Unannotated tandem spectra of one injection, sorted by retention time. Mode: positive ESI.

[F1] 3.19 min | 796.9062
(120.0826, 57),(129.1028, 117),(147.1135, 66)
(212.1049, 82),(256.0962, 82),(259.1025, 115)
(294.1814, 153),(388.1463, 120),(408.2231, 55)
(459.1815, 202),(488.2495, 66),(505.2772, 396)
(506.2806, 78),(570.2542, 51),(673.3641, 172)
(674.3685, 80),(700.3595, 125),(796.9064, 999)

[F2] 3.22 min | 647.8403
(114.0919, 87),(133.0629, 42),(136.0756, 56)
(142.0868, 95),(159.1127, 33),(173.1303, 35)
(190.0540, 50),(211.1445, 53),(245.1264, 34)
(257.1112, 55),(316.1629, 40),(344.1478, 44)
(510.7682, 34),(519.7895, 105),(520.2863, 68)
(540.2947, 32),(638.8389, 56),(647.8419, 999)

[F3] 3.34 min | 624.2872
(477.9899, 44),(540.0058, 108),(558.0166, 36)
(622.0289, 999)

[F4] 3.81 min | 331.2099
(149.0585, 92),(329.1976, 107),(331.2097, 999)

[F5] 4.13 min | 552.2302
(148.0033, 35),(411.2519, 49),(412.2530, 21)
(478.2577, 7),(500.2396, 9),(516.2086, 17)
(518.2496, 21),(534.2173, 57),(535.2222, 16)
(536.2639, 46),(537.2646, 8),(552.2308, 999)

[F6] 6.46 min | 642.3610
(122.0602, 82),(140.0717, 88),(152.0715, 202)
(170.0822, 53),(188.0929, 379),(189.0983, 40)
(206.1028, 82),(220.0371, 60),(294.0768, 59)
(339.2902, 999),(340.2934, 249),(341.3001, 36)
(540.3091, 125),(541.3090, 41),(558.3188, 398)
(559.3196, 101),(588.3297, 50),(606.3400, 66)

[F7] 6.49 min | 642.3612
(122.0600, 72),(140.0721, 78),(152.0726, 102)
(170.0819, 60),(188.0939, 350),(189.0973, 38)
(206.1026, 98),(220.0388, 103),(294.0751, 96)
(339.2900, 999),(340.2948, 224),(540.3102, 112)
(541.3074, 48),(558.3184, 380),(559.3221, 153)
(560.3237, 44),(588.3284, 52),(606.3410, 45)

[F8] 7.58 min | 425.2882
(281.1372, 80),(311.2845, 41),(331.2154, 42)
(339.2206, 72),(355.2128, 67),(365.1913, 120)
(366.1927, 41),(423.3069, 47),(425.2879, 999)

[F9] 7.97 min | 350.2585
(95.0899, 30),(109.1001, 34),(112.0296, 154)
(112.9917, 77),(131.0022, 238),(149.0125, 460)
(167.0243, 129),(223.0490, 155),(231.1410, 50)
(239.2354, 35),(295.1948, 196),(296.2005, 44)
(313.2074, 504),(313.2740, 67),(314.2118, 100)
(331.2176, 999),(332.2183, 164),(350.2552, 42)

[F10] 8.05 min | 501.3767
(498.2903, 53),(501.3769, 999)

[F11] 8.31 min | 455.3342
(455.3357, 999)

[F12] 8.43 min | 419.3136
(313.2038, 83),(331.2160, 296),(419.3121, 999)

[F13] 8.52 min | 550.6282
(223.0633, 115),(225.0439, 114),(281.0508, 29)
(285.0099, 71),(298.3416, 29),(299.0621, 130)
(355.0676, 163),(356.0739, 33),(371.1040, 29)
(550.6281, 999)

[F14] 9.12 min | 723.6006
(723.6023, 999)

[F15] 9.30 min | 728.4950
(447.2955, 56),(724.8172, 50),(725.1494, 50)
(728.4954, 999)

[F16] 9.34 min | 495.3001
(381.7974, 21),(495.3011, 999)

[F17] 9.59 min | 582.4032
(299.1407, 52),(558.0214, 71),(580.6113, 30)
(582.4020, 999)

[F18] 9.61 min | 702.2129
(149.0446, 88),(167.0549, 102),(223.0644, 438)
(224.0661, 184),(225.0457, 234),(281.0534, 151)
(285.0118, 365),(286.0131, 92),(297.0827, 93)
(299.0635, 521),(300.0613, 129),(355.0708, 999)
(356.0721, 335),(357.0692, 163),(359.0292, 430)
(360.0292, 129),(371.1026, 277),(429.0880, 175)

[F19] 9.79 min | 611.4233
(609.4089, 35),(611.4244, 999)

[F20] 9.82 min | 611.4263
(297.1598, 36),(611.4254, 999)

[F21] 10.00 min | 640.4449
(640.4459, 999)

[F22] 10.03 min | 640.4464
(637.5354, 42),(640.4448, 999)

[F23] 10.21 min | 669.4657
(668.4464, 45),(669.4650, 999),(669.9657, 731)

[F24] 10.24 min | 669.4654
(669.4666, 999)

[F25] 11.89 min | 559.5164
(559.3795, 70),(559.5172, 999)

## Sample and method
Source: Mus musculus
Mass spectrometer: impact
Sample: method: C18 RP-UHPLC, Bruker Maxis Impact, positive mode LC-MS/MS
